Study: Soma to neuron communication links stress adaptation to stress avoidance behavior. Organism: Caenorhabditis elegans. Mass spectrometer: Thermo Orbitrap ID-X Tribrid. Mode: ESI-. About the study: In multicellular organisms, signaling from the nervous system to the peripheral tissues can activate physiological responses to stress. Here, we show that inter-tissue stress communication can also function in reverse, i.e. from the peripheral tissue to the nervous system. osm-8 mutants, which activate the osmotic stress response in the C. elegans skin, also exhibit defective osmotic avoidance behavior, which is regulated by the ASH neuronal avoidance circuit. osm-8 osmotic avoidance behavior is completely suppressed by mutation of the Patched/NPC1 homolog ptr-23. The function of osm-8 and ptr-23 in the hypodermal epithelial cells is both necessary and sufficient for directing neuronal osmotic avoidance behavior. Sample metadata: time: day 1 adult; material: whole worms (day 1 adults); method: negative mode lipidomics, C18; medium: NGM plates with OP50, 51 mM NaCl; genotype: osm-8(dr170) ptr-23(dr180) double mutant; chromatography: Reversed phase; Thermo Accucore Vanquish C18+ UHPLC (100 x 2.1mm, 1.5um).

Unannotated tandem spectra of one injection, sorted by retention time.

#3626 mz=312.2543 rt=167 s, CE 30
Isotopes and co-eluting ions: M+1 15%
59.014:999 70.030:658 83.085:467 109.929:389 130.873:531 159.915:498 223.208:514 225.149:493

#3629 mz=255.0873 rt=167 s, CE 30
141.014:992 255.087:999

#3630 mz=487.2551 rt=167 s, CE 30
59.014:308 63.078:143 63.962:158 134.047:134 177.096:999 235.206:145 330.973:153 427.054:184 462.999:138

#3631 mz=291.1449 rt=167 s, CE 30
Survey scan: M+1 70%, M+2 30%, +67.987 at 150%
54.763:496 57.433:484 59.014:999 76.291:561

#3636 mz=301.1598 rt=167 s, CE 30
59.014:342 87.008:136 217.072:999 285.137:399

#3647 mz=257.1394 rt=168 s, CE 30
87.009:390 257.140:999

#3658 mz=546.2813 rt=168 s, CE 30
118.082:38 267.233:999 268.236:48 464.279:122

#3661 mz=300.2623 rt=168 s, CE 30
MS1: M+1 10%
59.014:170 217.072:487 285.134:345 300.263:999

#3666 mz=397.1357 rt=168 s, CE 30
59.014:112 88.899:94 207.234:80 225.007:999

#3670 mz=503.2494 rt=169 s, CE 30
59.014:84 97.066:38 268.736:39 286.973:65 305.249:376 306.252:999 355.038:37

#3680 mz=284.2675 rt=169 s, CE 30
51.107:92 59.014:172 59.783:84 62.717:95 77.469:80 98.727:85 284.268:999

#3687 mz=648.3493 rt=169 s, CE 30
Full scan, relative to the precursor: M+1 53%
71.136:60 78.637:76 86.379:64 90.312:67 101.818:66 141.017:999 270.442:65 281.248:107 309.597:80 494.954:67

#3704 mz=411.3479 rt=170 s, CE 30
51.969:335 59.014:833 150.989:448 207.991:451 411.354:999

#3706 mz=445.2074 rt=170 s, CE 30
59.014:999 143.072:317 227.069:265 338.843:261

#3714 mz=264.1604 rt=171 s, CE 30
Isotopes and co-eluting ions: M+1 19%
100.790:45 100.996:52 264.161:999

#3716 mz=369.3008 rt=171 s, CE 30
59.014:209 94.892:183 126.509:179 203.549:154 369.306:999

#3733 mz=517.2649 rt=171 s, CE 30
59.014:999 61.988:937 188.829:461 215.094:853 382.759:537 418.891:678

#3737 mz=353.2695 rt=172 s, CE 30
80.943:905 143.902:862 195.110:999

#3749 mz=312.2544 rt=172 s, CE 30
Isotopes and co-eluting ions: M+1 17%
59.014:999 62.420:334 75.965:330

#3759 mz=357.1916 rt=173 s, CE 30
59.014:938 61.892:399 87.009:999 157.091:383 239.231:361 241.171:364 357.189:540

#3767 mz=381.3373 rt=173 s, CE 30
59.014:834 217.004:138 224.006:102 381.341:999

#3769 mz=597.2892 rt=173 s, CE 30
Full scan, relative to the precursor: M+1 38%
79.091:913 80.178:999 103.524:792 122.203:984 140.809:952 142.695:893 168.375:956 170.573:849 338.334:953

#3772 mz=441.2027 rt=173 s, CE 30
57.073:25 59.014:44 293.070:42 357.016:64 396.300:69 397.303:45 425.081:178 441.204:999

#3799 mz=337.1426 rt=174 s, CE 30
75.643:999 78.227:855 161.698:901 176.450:968 177.531:966 211.852:972 217.762:858 255.194:970

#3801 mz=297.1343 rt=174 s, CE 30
253.218:999

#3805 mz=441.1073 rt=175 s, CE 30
59.014:370 146.883:151 357.012:322 376.926:162 384.129:193 396.298:999 397.300:358 425.077:854

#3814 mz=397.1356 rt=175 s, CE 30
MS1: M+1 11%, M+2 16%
59.014:61 90.924:44 132.883:43 225.008:999

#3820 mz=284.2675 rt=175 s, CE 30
52.006:83 59.014:99 206.766:83 228.879:83 284.268:999

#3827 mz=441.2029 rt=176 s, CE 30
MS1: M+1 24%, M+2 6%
50.448:715 121.030:999 181.345:766 357.709:724 378.756:724

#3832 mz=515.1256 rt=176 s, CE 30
61.988:999 67.079:185 201.125:216 213.150:259 441.371:248

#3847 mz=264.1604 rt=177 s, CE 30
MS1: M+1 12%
53.221:39 59.759:44 92.852:39 139.704:41 175.819:39 264.160:999

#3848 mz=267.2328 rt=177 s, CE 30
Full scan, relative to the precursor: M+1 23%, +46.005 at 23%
263.130:41 267.233:999

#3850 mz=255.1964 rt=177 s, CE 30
87.009:92 255.197:999

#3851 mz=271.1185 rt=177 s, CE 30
57.035:312 87.009:406 183.103:353 271.121:999

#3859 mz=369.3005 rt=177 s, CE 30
51.908:129 59.014:326 208.982:139 214.096:161 294.768:141 351.290:189 369.305:999

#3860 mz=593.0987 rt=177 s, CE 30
89.046:771 113.061:771 125.137:846 293.251:999

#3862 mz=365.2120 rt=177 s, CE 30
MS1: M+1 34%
61.989:89 285.126:63 324.949:72 365.212:999

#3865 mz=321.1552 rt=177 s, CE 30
59.014:999 71.990:267 145.987:329 299.374:301

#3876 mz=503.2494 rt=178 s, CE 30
59.014:999 61.988:484 87.009:806 213.999:486 239.030:539 306.252:919 417.676:511

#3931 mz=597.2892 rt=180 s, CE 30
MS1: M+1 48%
64.292:984 143.235:895 214.022:941 227.167:954 227.207:999

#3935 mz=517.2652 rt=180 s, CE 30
59.014:999 87.009:519 113.061:582 118.128:506 145.052:623 215.091:596 278.944:621 307.827:639

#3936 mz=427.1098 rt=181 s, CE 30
59.014:922 191.015:125 243.993:128 367.090:999

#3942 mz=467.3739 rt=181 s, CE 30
59.014:178 61.988:177 378.981:179 467.376:999

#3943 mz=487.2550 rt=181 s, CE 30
59.014:999 89.025:351 131.104:316 144.020:303 227.806:285 241.111:306 361.409:343

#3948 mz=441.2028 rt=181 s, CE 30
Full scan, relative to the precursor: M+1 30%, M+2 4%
59.014:29 121.054:13 357.150:15 384.133:19 396.298:23 397.303:20 441.204:999

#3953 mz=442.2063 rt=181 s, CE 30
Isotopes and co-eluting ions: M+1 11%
86.744:51 181.217:48 188.343:54 215.347:47 372.798:50 442.207:999

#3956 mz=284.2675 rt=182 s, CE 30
57.035:79 148.971:81 160.965:75 284.267:999

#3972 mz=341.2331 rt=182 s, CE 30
59.014:899 61.905:427 68.985:441 134.917:530 164.068:414 172.107:516 183.098:455 341.231:999

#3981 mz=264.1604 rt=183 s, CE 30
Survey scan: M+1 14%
55.517:43 78.209:37 83.000:39 97.492:46 179.060:37 241.512:43 264.160:999

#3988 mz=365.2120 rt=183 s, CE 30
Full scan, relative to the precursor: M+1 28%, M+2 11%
67.071:31 150.989:210 234.931:36 365.212:999

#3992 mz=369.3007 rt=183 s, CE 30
59.014:162 139.076:110 369.304:999

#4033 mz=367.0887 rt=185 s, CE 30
225.989:136 258.125:117 351.057:216 367.089:999

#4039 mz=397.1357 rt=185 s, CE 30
58.975:154 59.014:242 100.876:147 225.008:999 339.290:213

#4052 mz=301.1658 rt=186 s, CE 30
59.014:674 78.904:158 127.040:223 301.167:999

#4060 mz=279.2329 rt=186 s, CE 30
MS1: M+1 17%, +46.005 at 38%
56.909:73 82.878:78 279.232:999

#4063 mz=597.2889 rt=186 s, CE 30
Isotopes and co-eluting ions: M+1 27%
85.721:912 91.790:889 132.577:833 230.425:841 310.859:813 360.281:999

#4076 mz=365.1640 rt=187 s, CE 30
150.989:999 272.226:141 359.219:140

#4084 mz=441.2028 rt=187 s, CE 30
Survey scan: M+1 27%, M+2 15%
59.014:84 108.889:28 253.071:27 272.191:24 274.277:29 339.411:29 441.204:999

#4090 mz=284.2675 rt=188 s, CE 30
87.009:111 120.917:86 284.267:999

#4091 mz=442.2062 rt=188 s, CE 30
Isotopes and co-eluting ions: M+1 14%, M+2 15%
53.275:101 55.541:88 59.014:135 61.988:129 233.697:93 344.437:95 442.207:999

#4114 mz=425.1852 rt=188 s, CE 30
59.014:127 131.994:128 150.989:999 365.166:521

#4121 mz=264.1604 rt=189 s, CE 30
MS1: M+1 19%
50.069:85 77.060:72 118.970:86 264.161:999

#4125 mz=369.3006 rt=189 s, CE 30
59.014:195 87.864:120 169.087:104 351.292:127 369.304:999

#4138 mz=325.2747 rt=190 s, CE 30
70.746:216 122.550:186 149.526:215 281.250:257 325.278:999

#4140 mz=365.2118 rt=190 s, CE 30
59.353:95 65.130:87 72.588:90 87.786:95 96.418:84 105.052:99 150.989:999 164.770:89 253.429:95 274.392:102

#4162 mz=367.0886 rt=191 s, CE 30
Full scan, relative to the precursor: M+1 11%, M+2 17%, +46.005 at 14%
64.026:49 150.989:59 289.255:59 351.056:145 367.090:999

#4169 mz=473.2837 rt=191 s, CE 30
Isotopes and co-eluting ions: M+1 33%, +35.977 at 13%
59.014:213 87.009:54 143.072:49 473.283:999

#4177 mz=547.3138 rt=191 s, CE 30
116.277:554 124.007:570 136.504:617 170.690:576 221.350:605 255.235:999

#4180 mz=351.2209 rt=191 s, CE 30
52.552:437 91.677:359 131.874:374 185.218:426 351.219:999

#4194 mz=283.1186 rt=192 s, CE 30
83.050:999 283.118:807

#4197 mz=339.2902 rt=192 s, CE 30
50.782:105 54.399:104 55.588:111 61.396:108 73.441:112 238.070:116 339.294:999

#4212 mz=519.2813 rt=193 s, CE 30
56.179:533 58.758:547 59.014:999 65.815:486 97.066:743 99.045:600 101.500:625

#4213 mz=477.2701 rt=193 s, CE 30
281.249:999

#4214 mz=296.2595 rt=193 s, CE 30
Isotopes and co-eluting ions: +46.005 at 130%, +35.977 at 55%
53.446:999 54.763:849 150.333:883 254.065:787
